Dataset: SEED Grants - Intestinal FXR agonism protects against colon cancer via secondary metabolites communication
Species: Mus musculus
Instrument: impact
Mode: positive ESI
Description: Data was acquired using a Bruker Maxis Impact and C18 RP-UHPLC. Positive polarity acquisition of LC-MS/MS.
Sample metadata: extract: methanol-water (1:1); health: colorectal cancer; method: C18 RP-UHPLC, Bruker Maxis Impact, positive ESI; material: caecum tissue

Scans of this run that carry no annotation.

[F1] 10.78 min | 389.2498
<peaks>
pico 389.2502 intens. 100
pico 387.2327 intens. 38
pico 225.1611 intens. 7
pico 361.1459 intens. 6
pico 341.1996 intens. 5
pico 299.0634 intens. 5
pico 254.1338 intens. 5
pico 149.0214 intens. 5
pico 387.1864 intens. 4
</peaks>

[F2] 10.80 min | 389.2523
<peaks>
pico 389.2497 intens. 100
pico 387.2314 intens. 23
pico 387.2697 intens. 13
pico 225.0414 intens. 8
pico 141.0955 intens. 6
pico 243.0631 intens. 5
pico 387.1396 intens. 5
pico 271.1429 intens. 5
pico 302.2163 intens. 4
pico 369.1882 intens. 4
</peaks>

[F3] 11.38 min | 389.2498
<peaks>
pico 389.2513 intens. 100
pico 387.2365 intens. 20
pico 137.0573 intens. 7
pico 149.0208 intens. 6
pico 220.1675 intens. 5
pico 187.1256 intens. 4
</peaks>

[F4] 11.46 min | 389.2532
<peaks>
pico 389.2501 intens. 100
pico 387.2684 intens. 34
pico 387.2321 intens. 23
pico 249.0697 intens. 7
pico 169.0787 intens. 5
</peaks>

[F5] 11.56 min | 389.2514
<peaks>
pico 389.2493 intens. 100
pico 387.2638 intens. 21
pico 176.0793 intens. 6
pico 172.1119 intens. 5
pico 203.0919 intens. 5
</peaks>

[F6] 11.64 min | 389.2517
<peaks>
pico 389.2516 intens. 100
pico 387.2362 intens. 32
pico 387.2702 intens. 19
pico 333.1568 intens. 5
pico 111.0043 intens. 4
pico 123.1186 intens. 3
</peaks>

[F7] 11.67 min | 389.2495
<peaks>
pico 389.2491 intens. 100
pico 387.2338 intens. 37
pico 387.2710 intens. 22
pico 370.2296 intens. 6
pico 116.9641 intens. 5
pico 125.0674 intens. 5
pico 348.1743 intens. 5
pico 225.1279 intens. 5
pico 331.2092 intens. 4
pico 225.0392 intens. 4
</peaks>

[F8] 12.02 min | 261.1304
<peaks>
pico 261.1315 intens. 100
pico 220.1653 intens. 11
pico 131.0847 intens. 11
pico 202.1329 intens. 11
pico 125.1128 intens. 9
pico 160.0998 intens. 8
pico 135.0899 intens. 8
pico 152.0665 intens. 8
pico 119.0887 intens. 7
pico 180.1206 intens. 7
pico 205.0962 intens. 7
pico 200.1337 intens. 6
pico 219.1287 intens. 6
pico 161.0936 intens. 6
pico 199.1251 intens. 6
pico 107.0505 intens. 6
pico 150.0943 intens. 6
pico 184.1009 intens. 6
pico 105.0686 intens. 6
pico 189.0805 intens. 6
pico 217.1125 intens. 6
pico 203.1359 intens. 6
</peaks>

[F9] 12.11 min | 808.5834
<peaks>
pico 184.0724 intens. 100
pico 146.9808 intens. 14
pico 808.5804 intens. 12
pico 625.5146 intens. 8
pico 749.5069 intens. 5
pico 185.0747 intens. 4
</peaks>

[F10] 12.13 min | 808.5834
<peaks>
pico 184.0726 intens. 100
pico 146.9813 intens. 14
pico 808.5829 intens. 12
pico 625.5157 intens. 9
pico 749.5085 intens. 8
pico 185.0755 intens. 5
pico 623.5000 intens. 4
pico 626.5210 intens. 4
</peaks>

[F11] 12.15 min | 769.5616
<peaks>
pico 184.0725 intens. 100
pico 146.9812 intens. 11
pico 597.4860 intens. 8
pico 721.4772 intens. 6
pico 758.5696 intens. 6
pico 185.0753 intens. 5
</peaks>

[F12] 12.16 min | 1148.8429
<peaks>
pico 184.0725 intens. 100
pico 780.5518 intens. 46
pico 758.5698 intens. 34
pico 781.5540 intens. 21
pico 759.5726 intens. 17
pico 721.4788 intens. 16
pico 597.4858 intens. 12
pico 146.9819 intens. 8
pico 722.4778 intens. 8
pico 782.5600 intens. 6
pico 760.5767 intens. 6
pico 185.0763 intens. 6
pico 598.4869 intens. 4
pico 575.5026 intens. 4
</peaks>

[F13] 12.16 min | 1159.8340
<peaks>
pico 780.5515 intens. 100
pico 781.5551 intens. 47
pico 721.4766 intens. 34
pico 597.4840 intens. 27
pico 184.0728 intens. 24
pico 782.5615 intens. 19
pico 146.9810 intens. 15
pico 722.4833 intens. 15
pico 598.4887 intens. 9
pico 758.5729 intens. 7
pico 575.5062 intens. 7
pico 723.4860 intens. 6
pico 783.5659 intens. 4
</peaks>

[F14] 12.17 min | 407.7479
<peaks>
pico 184.0722 intens. 100
pico 163.0144 intens. 98
pico 189.0048 intens. 65
pico 124.9993 intens. 60
pico 335.1657 intens. 54
pico 174.9890 intens. 39
pico 185.0092 intens. 34
pico 181.0248 intens. 30
pico 191.0007 intens. 27
pico 170.9946 intens. 24
pico 333.1476 intens. 24
pico 225.0400 intens. 18
pico 140.9849 intens. 18
pico 157.0142 intens. 17
pico 86.0972 intens. 17
pico 203.0192 intens. 17
pico 187.0047 intens. 15
pico 130.9994 intens. 14
pico 199.0257 intens. 14
pico 201.0055 intens. 14
pico 166.9996 intens. 14
pico 239.0584 intens. 14
</peaks>

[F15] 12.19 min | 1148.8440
<peaks>
pico 184.0728 intens. 100
pico 780.5465 intens. 36
pico 758.5729 intens. 30
pico 759.5764 intens. 17
pico 781.5590 intens. 15
pico 575.5039 intens. 12
pico 721.4709 intens. 9
pico 597.4868 intens. 7
pico 576.5117 intens. 7
pico 146.9799 intens. 6
pico 782.5718 intens. 6
pico 760.5822 intens. 6
pico 104.1051 intens. 5
</peaks>

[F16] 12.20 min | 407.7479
<peaks>
pico 163.0145 intens. 100
pico 184.0722 intens. 97
pico 335.1649 intens. 52
pico 124.9993 intens. 48
pico 189.0046 intens. 47
pico 174.9892 intens. 36
pico 185.0102 intens. 29
pico 333.1506 intens. 26
pico 170.9949 intens. 25
pico 86.0972 intens. 24
pico 181.0250 intens. 23
pico 140.9842 intens. 20
pico 130.9995 intens. 19
pico 203.0196 intens. 18
pico 191.0010 intens. 17
pico 199.0254 intens. 16
pico 176.9839 intens. 15
pico 334.1642 intens. 15
pico 157.0146 intens. 14
pico 225.0411 intens. 14
pico 169.0155 intens. 13
pico 353.1746 intens. 13
</peaks>

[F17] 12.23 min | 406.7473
<peaks>
pico 335.1653 intens. 100
pico 163.0146 intens. 77
pico 184.0726 intens. 55
pico 333.1505 intens. 46
pico 124.9989 intens. 41
pico 334.1662 intens. 28
pico 351.1609 intens. 24
pico 189.0057 intens. 20
pico 353.1773 intens. 19
pico 181.0249 intens. 19
pico 336.1690 intens. 18
pico 86.0976 intens. 17
pico 331.1357 intens. 16
pico 174.9892 intens. 15
pico 337.2025 intens. 14
pico 255.0673 intens. 12
pico 203.0205 intens. 11
pico 170.9949 intens. 11
pico 352.1763 intens. 10
pico 185.0092 intens. 10
pico 190.9987 intens. 8
pico 327.1609 intens. 8
</peaks>

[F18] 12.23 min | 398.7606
<peaks>
pico 337.2043 intens. 100
pico 319.1934 intens. 34
pico 355.2143 intens. 22
pico 338.2078 intens. 16
pico 331.2145 intens. 14
pico 163.0151 intens. 12
pico 124.9996 intens. 9
pico 184.0715 intens. 9
pico 313.2037 intens. 6
pico 320.1969 intens. 5
pico 216.9778 intens. 4
</peaks>

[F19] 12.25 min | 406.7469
<peaks>
pico 335.1654 intens. 100
pico 163.0145 intens. 61
pico 333.1497 intens. 49
pico 124.9995 intens. 39
pico 184.0726 intens. 35
pico 351.1611 intens. 26
pico 337.2032 intens. 20
pico 336.1688 intens. 18
pico 353.1773 intens. 18
pico 331.1349 intens. 16
pico 255.0685 intens. 15
pico 334.1607 intens. 13
pico 181.0254 intens. 12
pico 283.1111 intens. 10
pico 256.0020 intens. 9
pico 86.0966 intens. 9
pico 189.0047 intens. 8
pico 352.1678 intens. 7
pico 237.0556 intens. 7
pico 329.1201 intens. 7
pico 281.0942 intens. 7
pico 178.9775 intens. 6
</peaks>

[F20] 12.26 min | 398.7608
<peaks>
pico 337.2040 intens. 100
pico 319.1930 intens. 39
pico 355.2132 intens. 20
pico 338.2079 intens. 17
pico 163.0146 intens. 16
pico 331.2155 intens. 14
pico 184.0717 intens. 9
pico 124.9998 intens. 8
pico 313.2021 intens. 7
pico 320.1964 intens. 6
pico 216.9770 intens. 6
pico 181.0243 intens. 5
</peaks>

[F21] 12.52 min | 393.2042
<peaks>
pico 327.1484 intens. 100
pico 329.1640 intens. 69
pico 347.1758 intens. 57
pico 365.1819 intens. 49
pico 311.1485 intens. 42
pico 307.1263 intens. 27
pico 309.1402 intens. 25
pico 325.1361 intens. 22
pico 283.0845 intens. 21
pico 174.9835 intens. 16
pico 328.1487 intens. 14
pico 308.1435 intens. 11
pico 297.1029 intens. 11
pico 149.0171 intens. 10
pico 257.0776 intens. 8
pico 285.1073 intens. 8
pico 348.1781 intens. 8
pico 255.0600 intens. 8
pico 244.8672 intens. 8
pico 353.1547 intens. 8
pico 193.0576 intens. 8
pico 179.0431 intens. 8
</peaks>
